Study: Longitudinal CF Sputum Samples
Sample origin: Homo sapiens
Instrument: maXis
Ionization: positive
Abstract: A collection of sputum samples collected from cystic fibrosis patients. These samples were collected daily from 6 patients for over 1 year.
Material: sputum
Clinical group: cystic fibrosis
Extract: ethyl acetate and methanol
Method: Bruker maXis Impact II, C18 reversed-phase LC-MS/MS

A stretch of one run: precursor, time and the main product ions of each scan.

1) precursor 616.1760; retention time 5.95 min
91.053	2
110.069	2
167.081	2
184.078	2
200.983	2
437.200	2
484.732	2
498.158	3
544.178	3
557.160	23
558.165	12
559.171	5
614.186	4
616.177	100

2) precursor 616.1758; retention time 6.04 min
437.193	3
457.387	1
498.144	2
499.143	1
543.153	1
544.157	2
555.159	2
555.212	1
556.166	1
557.162	37
558.167	14
559.169	3
614.174	4
616.174	100

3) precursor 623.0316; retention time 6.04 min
136.075	20
274.924	9
331.955	11
393.979	24
415.992	10
437.192	52
438.191	10
455.990	11
477.984	19
512.684	10
540.004	41
558.006	25
573.644	9
623.031	100

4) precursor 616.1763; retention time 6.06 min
129.102	2
258.137	1
364.207	1
392.008	1
498.152	1
543.135	2
555.171	4
556.169	1
557.162	38
557.255	1
558.168	16
559.164	2
614.181	4
616.176	100

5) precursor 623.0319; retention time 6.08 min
129.106	16
136.077	42
137.076	16
249.159	31
393.966	23
437.191	77
455.981	25
477.982	37
478.033	16
540.010	100
541.006	23
550.239	17
558.014	27
623.025	83

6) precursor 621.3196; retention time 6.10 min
115.089	10
136.075	29
249.177	20
250.167	13
437.195	10
524.674	12
559.164	13
560.975	10
573.023	10
611.622	10
617.175	12
618.181	100
619.193	46
621.313	12

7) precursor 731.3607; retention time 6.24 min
114.057	10
115.959	9
136.075	27
167.143	11
184.073	100
277.146	10
358.678	9
406.258	10
575.581	10
634.140	13
648.503	10
660.533	10
675.343	10
704.690	15

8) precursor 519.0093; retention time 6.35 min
184.073	100
185.076	13
231.101	5
245.068	6
246.128	7
283.154	6
418.119	5
473.208	6
480.996	7
483.263	6
485.817	7
498.494	9
507.497	8
508.595	6

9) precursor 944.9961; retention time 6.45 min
147.112	71
187.111	52
221.076	96
356.172	58
442.077	59
574.264	53
777.125	59
848.457	100
858.810	57
860.376	61
864.407	56
923.910	63
941.975	51
944.984	70

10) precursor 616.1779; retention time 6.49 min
86.096	6
184.069	6
366.040	5
430.294	6
467.466	6
518.511	5
545.760	6
557.164	34
558.183	8
560.297	8
569.662	6
608.838	6
614.172	8
616.174	100

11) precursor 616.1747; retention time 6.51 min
129.103	9
219.153	17
329.176	8
341.395	10
348.099	9
375.206	9
444.755	9
541.262	9
553.229	8
557.160	28
558.162	18
559.186	11
614.208	10
616.177	100

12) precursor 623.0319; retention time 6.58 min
175.095	14
328.884	15
331.947	27
361.278	20
363.291	16
413.976	25
415.977	19
460.547	18
477.986	16
514.413	14
540.010	95
541.013	20
601.972	17
623.029	100

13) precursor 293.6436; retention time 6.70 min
104.106	16
116.964	18
157.020	12
162.947	12
188.920	13
196.923	16
214.941	62
226.937	12
237.988	42
252.954	39
254.004	14
256.004	100
270.962	16
274.014	41

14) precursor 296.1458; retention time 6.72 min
104.108	18
112.994	9
166.066	9
184.070	29
190.959	9
196.929	9
214.937	27
232.950	11
237.993	38
244.024	12
256.003	100
257.006	10
270.961	11
274.011	31

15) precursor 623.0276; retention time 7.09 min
139.099	25
159.074	21
264.263	23
287.953	27
331.976	24
353.962	29
415.967	29
451.977	21
455.999	21
476.028	21
477.991	49
540.005	100
558.015	68
623.035	90

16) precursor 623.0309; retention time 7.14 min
267.949	16
276.066	18
393.972	55
412.201	19
413.987	18
455.988	19
475.990	52
477.253	16
478.994	16
493.755	18
540.004	84
541.010	25
558.010	35
623.033	100

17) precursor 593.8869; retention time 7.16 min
104.109	100
184.073	21
260.195	32
268.228	61
268.308	29
311.142	23
319.140	49
382.267	71
419.109	21
467.354	25
481.263	29
544.342	42
545.347	28
591.398	46

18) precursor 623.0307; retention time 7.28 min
144.063	11
184.073	11
289.943	11
341.306	25
393.972	22
455.973	15
477.986	35
481.729	11
511.299	14
522.458	13
540.001	55
558.011	26
606.450	12
623.033	100

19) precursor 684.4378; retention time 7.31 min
273.966	6
431.135	5
440.234	5
460.334	8
503.283	5
506.043	7
516.700	7
539.254	7
557.804	6
592.729	5
596.442	5
645.759	6
668.253	5
684.436	100

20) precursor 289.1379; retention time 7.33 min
136.934	15
152.907	16
170.915	42
188.923	63
190.961	44
195.943	63
206.934	14
211.964	19
213.956	100
224.942	14
226.940	43
228.981	28
244.947	15
269.986	14

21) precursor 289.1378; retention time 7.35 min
136.930	21
170.913	72
180.906	31
188.922	59
190.959	23
195.943	27
206.935	28
210.969	21
211.945	36
213.955	100
214.942	18
226.939	84
244.952	51
269.982	19

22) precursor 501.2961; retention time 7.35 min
95.087	5
173.021	5
194.996	6
254.011	4
271.159	5
341.314	4
361.272	6
381.296	5
390.085	4
443.254	22
451.182	4
461.264	100
462.251	7
477.228	8

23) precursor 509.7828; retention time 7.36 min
83.088	6
104.109	6
218.117	6
265.255	8
327.286	8
336.320	6
339.291	100
340.291	12
341.304	19
342.319	10
367.319	77
368.324	23
499.504	6
507.326	15

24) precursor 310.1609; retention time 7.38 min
104.111	33
146.975	19
184.073	22
188.922	31
196.934	25
213.954	37
214.941	38
226.945	28
237.992	62
244.948	31
252.956	28
256.003	100
257.003	19
269.979	35

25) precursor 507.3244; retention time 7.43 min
107.085	7
141.030	6
141.180	6
171.066	7
184.072	13
239.008	8
262.957	8
265.251	6
297.839	7
307.862	6
418.202	6
439.727	8
471.979	8
507.329	100

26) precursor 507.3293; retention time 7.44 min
111.084	8
113.968	7
184.071	13
199.047	8
203.855	7
221.995	7
314.943	9
322.898	12
330.817	7
337.325	10
339.286	10
367.316	8
463.254	7
507.329	100

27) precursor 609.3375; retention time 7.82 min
163.149	10
181.021	9
184.075	27
264.272	9
270.979	8
303.104	8
320.008	8
321.383	11
323.269	12
394.305	10
487.222	8
504.218	8
585.245	17
609.340	100

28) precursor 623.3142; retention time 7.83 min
124.046	33
141.989	30
171.117	35
184.074	76
295.165	27
393.962	40
413.973	57
416.048	31
443.277	27
455.989	30
475.995	30
540.002	100
558.014	44
623.318	61

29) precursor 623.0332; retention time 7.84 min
126.059	24
184.071	78
229.202	27
276.015	29
329.160	25
341.305	29
396.485	29
456.980	32
475.990	47
477.987	36
478.990	37
540.001	95
541.021	33
623.029	100

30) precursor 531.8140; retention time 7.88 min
83.114	15
109.103	10
138.053	64
144.068	19
168.067	42
169.091	10
186.078	10
205.093	10
264.267	100
265.270	52
450.793	20
520.507	46
521.498	11
529.370	26

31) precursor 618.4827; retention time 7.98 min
104.108	42
138.055	100
184.075	96
204.086	37
264.270	46
265.264	27
267.271	27
340.146	31
341.300	44
484.082	30
484.589	26
540.011	52
558.010	29
618.476	53

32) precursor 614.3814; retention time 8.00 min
126.055	25
138.056	85
139.059	10
168.061	19
186.076	38
204.085	35
252.270	15
264.267	100
265.271	24
282.273	15
366.138	16
502.500	38
520.507	37
521.507	25

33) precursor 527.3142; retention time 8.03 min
97.104	7
106.059	6
133.085	9
155.012	17
184.069	5
255.225	8
267.263	8
312.288	12
339.286	7
340.291	7
341.304	100
342.308	28
354.300	7
404.482	5

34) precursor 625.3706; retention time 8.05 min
97.105	6
113.069	7
138.055	8
168.063	7
184.070	6
264.273	26
341.303	6
505.351	6
520.178	7
526.305	7
616.369	8
622.027	100
623.033	17
623.340	8

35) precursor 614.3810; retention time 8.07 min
126.054	10
138.055	87
144.065	12
168.067	43
186.076	35
204.088	41
264.268	100
265.269	15
282.279	17
366.135	17
490.499	8
502.501	23
520.506	51
521.508	24

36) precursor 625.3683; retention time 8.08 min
141.055	6
204.126	5
264.269	15
265.271	7
367.319	6
464.704	6
508.883	7
562.265	5
616.366	14
622.029	100
623.027	12
623.329	7
623.441	6
625.378	7

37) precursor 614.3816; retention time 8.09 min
138.055	88
139.058	11
168.064	46
169.071	12
186.079	24
204.087	47
252.269	10
264.269	100
265.271	22
366.139	19
502.493	28
503.495	11
520.511	56
521.511	27

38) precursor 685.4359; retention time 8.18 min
184.072	18
264.262	6
293.113	7
319.147	6
352.759	9
353.250	6
360.154	7
504.326	5
527.361	6
553.338	8
618.490	5
621.865	6
633.851	8
685.434	100

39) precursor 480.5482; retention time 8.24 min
81.037	6
105.071	5
140.082	6
163.013	5
184.072	5
213.021	5
251.134	5
256.293	7
257.314	5
297.032	5
299.084	6
339.289	11
358.258	5
480.551	100

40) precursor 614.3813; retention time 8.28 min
126.054	8
138.055	100
144.067	7
168.065	47
186.076	26
204.086	51
264.268	99
265.273	16
282.281	8
366.137	25
502.498	14
503.502	11
520.507	48
521.509	21

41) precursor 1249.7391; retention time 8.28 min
184.073	7
204.087	6
366.135	9
548.618	7
627.598	7
702.563	7
723.549	10
757.478	6
791.573	7
916.540	6
988.428	7
1210.633	6
1247.217	8
1249.746	100

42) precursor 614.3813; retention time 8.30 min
126.056	9
138.055	98
144.066	14
168.065	61
186.076	19
204.086	51
252.266	11
264.267	100
265.271	21
282.277	11
366.137	22
502.496	24
520.508	52
521.512	22

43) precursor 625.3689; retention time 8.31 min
110.107	6
181.074	6
264.266	66
265.269	12
427.900	5
502.493	8
520.514	8
603.390	7
615.897	6
616.362	45
616.873	8
617.355	8
622.027	100
623.030	37

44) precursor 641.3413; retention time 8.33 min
138.055	46
168.067	15
186.073	18
204.086	18
264.267	35
366.139	38
367.142	14
379.030	25
420.059	100
421.060	19
422.057	12
502.497	14
520.508	24
521.512	11

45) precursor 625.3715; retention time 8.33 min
138.052	13
168.062	15
252.266	18
264.270	95
265.274	20
282.281	13
366.137	10
502.499	13
520.504	14
616.362	38
616.861	19
622.027	100
623.039	17
625.370	19

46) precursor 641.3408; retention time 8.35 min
138.054	39
168.068	47
186.074	39
204.088	27
258.013	11
264.270	71
276.016	20
277.001	17
366.138	78
367.141	14
379.036	41
420.058	100
520.504	26
521.522	13

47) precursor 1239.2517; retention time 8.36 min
230.152	7
366.138	100
367.097	7
367.150	10
368.141	10
528.187	10
682.570	10
700.574	10
845.616	10
862.614	11
1034.684	8
1227.756	24
1227.820	7
1228.792	14

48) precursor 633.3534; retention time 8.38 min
124.083	6
138.053	13
168.067	9
187.086	7
204.086	9
365.110	9
366.143	15
402.212	6
451.281	6
469.273	7
542.308	10
580.419	7
617.436	7
633.358	100

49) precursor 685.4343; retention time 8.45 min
138.052	5
204.087	9
252.264	3
264.271	9
282.279	3
491.215	3
496.265	9
502.497	5
552.342	3
553.336	5
608.397	4
609.430	3
665.460	3
685.435	100

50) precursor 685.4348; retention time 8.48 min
138.057	4
168.065	9
184.072	14
186.074	3
204.083	10
264.267	17
341.102	3
366.138	7
442.778	3
520.504	5
552.349	4
602.325	4
609.402	4
685.436	100

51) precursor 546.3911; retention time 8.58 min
98.985	18
109.097	13
111.043	19
119.085	100
184.072	15
263.123	20
264.272	15
374.376	92
375.174	37
375.383	20
392.389	40
393.385	16
461.261	16
546.392	36

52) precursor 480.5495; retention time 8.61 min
101.071	6
161.959	4
173.111	5
191.113	5
228.275	4
233.126	3
239.132	4
256.301	10
266.700	5
341.302	14
394.334	4
398.160	4
478.346	5
480.554	100

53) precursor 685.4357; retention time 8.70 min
184.073	26
201.003	4
224.239	4
244.232	4
248.919	5
497.274	4
521.509	5
552.348	4
553.344	5
608.389	4
609.406	5
611.400	4
683.438	8
685.438	100

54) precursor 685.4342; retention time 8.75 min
113.071	3
145.086	3
184.075	11
207.101	3
214.998	3
277.117	3
325.286	2
404.043	2
509.292	4
553.321	4
608.405	2
609.399	4
665.448	2
685.433	100

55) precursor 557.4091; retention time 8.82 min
102.950	9
162.133	9
179.078	8
194.111	9
241.115	9
285.129	8
355.203	11
371.092	9
379.767	8
407.264	8
536.449	9
539.400	12
540.395	12
557.408	100

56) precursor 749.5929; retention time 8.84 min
119.087	3
129.055	2
146.986	3
184.073	100
185.077	11
186.077	4
203.182	2
235.171	2
361.272	13
389.307	3
392.296	2
612.539	2
746.586	2
747.580	3

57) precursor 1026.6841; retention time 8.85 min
362.302	10
503.504	7
521.520	8
522.523	20
540.536	100
541.536	31
552.161	8
577.848	8
595.253	7
608.426	9
619.550	8
756.549	8
782.565	10
1023.581	9

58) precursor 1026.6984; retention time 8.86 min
284.299	9
365.138	10
365.255	6
367.178	7
463.199	8
521.520	7
522.519	19
523.561	8
540.538	100
541.541	19
702.583	8
740.553	8
756.542	11
782.569	7

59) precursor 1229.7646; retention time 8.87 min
186.076	6
330.124	4
365.274	6
366.141	100
367.145	17
368.143	10
520.509	4
521.512	4
528.210	6
540.538	16
541.539	7
741.801	4
757.561	8
844.637	4

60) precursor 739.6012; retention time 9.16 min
124.998	4
184.074	100
185.075	25
186.077	3
187.079	2
211.160	2
279.282	2
381.297	40
382.297	7
535.508	3
681.489	2
682.484	3
736.574	8
737.575	2

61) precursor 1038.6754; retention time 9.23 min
184.073	14
204.087	73
474.464	16
475.466	11
492.476	100
493.484	33
510.491	21
534.532	40
654.522	19
655.548	10
782.574	21
846.012	9
1019.654	14
1020.655	12

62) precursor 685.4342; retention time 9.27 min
124.998	2
125.022	2
184.073	100
209.077	2
264.260	2
349.138	2
380.327	2
496.277	3
497.274	2
552.328	2
597.350	3
609.385	3
665.449	2
685.435	54

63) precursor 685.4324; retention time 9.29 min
125.000	5
184.073	100
185.066	3
255.113	2
270.137	3
497.275	5
498.290	3
548.281	4
599.958	3
607.381	2
656.301	2
682.575	3
683.492	2
685.438	65

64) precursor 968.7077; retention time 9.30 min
121.100	10
184.071	15
262.254	19
288.148	10
355.287	11
608.554	10
626.588	100
627.580	26
766.602	10
790.699	10
950.714	12
951.696	12
952.681	14
968.704	11

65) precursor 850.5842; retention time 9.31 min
184.074	100
185.074	9
264.262	11
490.456	17
491.486	10
492.478	7
508.473	21
672.535	9
723.548	8
782.570	18
807.995	16
808.993	8
809.052	8
848.668	14

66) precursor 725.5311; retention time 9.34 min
135.122	7
146.981	10
184.072	100
185.079	11
186.078	7
337.274	11
339.289	42
361.270	9
542.490	11
587.543	10
666.475	7
681.474	15
682.487	12
685.436	10

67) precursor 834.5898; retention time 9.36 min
117.074	11
146.979	10
184.074	100
185.074	17
277.175	10
336.134	15
381.325	10
587.560	15
629.544	9
651.539	14
766.568	12
775.516	11
832.587	12
834.596	34

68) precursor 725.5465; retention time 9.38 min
184.073	100
185.076	18
279.268	13
337.274	12
339.288	45
361.279	11
390.273	12
542.489	27
543.491	17
544.424	9
666.481	33
667.477	12
681.497	10
725.550	17

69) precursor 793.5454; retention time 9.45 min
146.982	5
184.073	100
185.078	5
542.481	3
666.484	11
667.499	4
668.496	2
725.555	12
726.558	7
733.505	3
734.508	2
734.572	4
790.568	2
791.581	3

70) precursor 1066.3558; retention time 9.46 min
118.088	9
184.072	22
518.482	7
584.575	7
703.571	100
704.578	41
705.567	17
706.594	7
725.555	42
726.561	43
727.575	13
756.534	7
758.562	9
835.592	6

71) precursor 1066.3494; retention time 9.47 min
184.073	35
528.215	6
537.523	6
548.399	6
573.520	6
584.571	13
659.443	7
703.569	100
704.576	83
705.571	11
725.555	71
726.556	37
727.582	9
782.580	7

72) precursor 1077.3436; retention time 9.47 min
184.073	11
185.077	7
586.574	6
666.498	6
703.574	38
704.572	19
705.576	7
725.563	100
726.553	36
727.570	14
756.541	8
760.584	9
784.517	6
847.612	6

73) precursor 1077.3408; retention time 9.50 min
184.074	6
685.560	4
703.576	14
704.579	6
705.555	3
725.552	100
726.564	35
726.652	4
727.555	10
728.589	3
740.560	4
741.550	3
766.555	6
853.576	3

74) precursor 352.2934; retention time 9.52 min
86.100	3
95.086	3
97.102	3
109.103	3
124.998	11
137.066	3
184.073	100
185.075	8
247.235	2
256.260	6
264.268	71
265.272	16
266.278	3
338.164	3

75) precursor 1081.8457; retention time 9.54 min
184.073	21
703.575	40
703.841	8
704.579	37
705.583	7
705.617	7
725.554	100
726.559	58
727.553	17
728.573	9
736.568	8
740.544	8
741.513	11
756.554	15

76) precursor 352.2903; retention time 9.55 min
82.062	3
86.098	5
109.103	3
125.002	12
167.165	3
184.073	100
184.106	7
185.076	8
194.192	2
195.079	3
236.235	2
264.268	56
265.273	22
266.282	3

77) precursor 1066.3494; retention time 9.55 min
184.073	39
584.563	12
666.487	4
685.573	4
703.575	100
704.576	62
705.583	11
725.555	55
725.688	4
726.456	3
726.565	21
727.565	10
782.601	3
997.730	3

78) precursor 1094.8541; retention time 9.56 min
184.074	19
586.557	6
703.582	25
703.704	7
704.570	43
705.598	8
725.553	100
726.571	33
727.548	13
727.613	8
752.537	7
782.554	8
1092.678	6
1092.758	8

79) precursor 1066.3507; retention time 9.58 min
184.074	42
185.074	2
584.554	12
654.464	2
703.573	100
704.581	42
705.589	8
706.588	2
707.585	2
725.554	47
726.555	16
727.562	7
804.569	2
908.672	3

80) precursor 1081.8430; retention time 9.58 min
184.079	20
185.082	5
703.572	34
704.574	20
705.577	8
725.558	100
726.557	52
727.555	6
728.553	5
730.530	6
741.522	11
757.560	6
792.492	5
818.584	4

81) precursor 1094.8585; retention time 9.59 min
184.071	13
666.484	8
703.577	62
704.582	25
725.497	5
725.555	100
726.499	5
726.558	28
727.559	14
728.555	11
756.563	8
782.593	6
808.603	7
809.591	7

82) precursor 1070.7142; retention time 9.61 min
184.074	100
185.077	9
584.562	22
585.554	5
586.552	5
666.485	13
667.475	8
703.567	36
704.575	9
725.566	42
726.561	22
727.541	7
757.566	8
772.594	6

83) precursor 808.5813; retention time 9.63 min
125.003	2
146.981	11
164.989	2
184.074	100
185.076	5
603.536	4
604.547	2
625.513	8
626.512	5
749.511	12
750.514	8
751.509	1
806.563	10
808.583	22

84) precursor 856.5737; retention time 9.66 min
184.075	28
185.069	3
531.362	4
616.495	3
665.551	3
671.510	4
672.499	3
725.606	6
735.571	4
790.560	4
795.471	3
823.881	3
854.562	9
856.572	100

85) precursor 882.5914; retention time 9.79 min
86.095	7
184.074	32
279.159	7
290.141	6
370.250	5
411.344	6
493.411	5
513.231	7
558.506	8
667.490	9
735.569	9
745.585	5
823.539	6
882.584	100

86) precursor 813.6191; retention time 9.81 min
146.984	3
184.073	100
185.078	7
337.104	2
626.524	2
627.523	4
749.847	2
750.497	2
756.535	2
757.506	2
759.483	2
809.519	2
810.591	5
813.612	10

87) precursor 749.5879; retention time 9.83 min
109.104	2
184.073	100
185.074	7
279.265	2
361.272	12
362.277	3
364.260	4
389.303	20
392.291	2
542.499	2
569.442	2
746.603	3
747.583	7
749.589	4

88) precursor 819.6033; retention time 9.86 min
124.999	3
184.073	100
185.075	3
265.153	3
336.144	4
635.539	5
636.543	7
759.527	16
760.534	9
761.534	3
763.488	3
817.591	6
817.644	3
819.608	9

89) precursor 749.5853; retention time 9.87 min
184.074	100
185.078	4
361.275	12
364.262	4
389.304	19
390.311	2
392.299	4
604.546	3
611.547	3
745.553	2
746.560	3
746.598	4
747.587	8
749.586	2

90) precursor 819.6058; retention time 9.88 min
89.059	6
104.102	3
146.983	4
184.073	100
266.991	3
635.545	3
757.515	5
759.533	18
759.626	4
760.526	13
761.464	7
761.519	3
816.566	7
819.604	18

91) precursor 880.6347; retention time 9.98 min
282.277	12
318.309	4
345.151	4
520.504	9
521.504	4
538.521	36
539.520	18
543.494	3
556.529	100
557.532	26
558.535	6
581.383	4
750.503	4
811.630	4
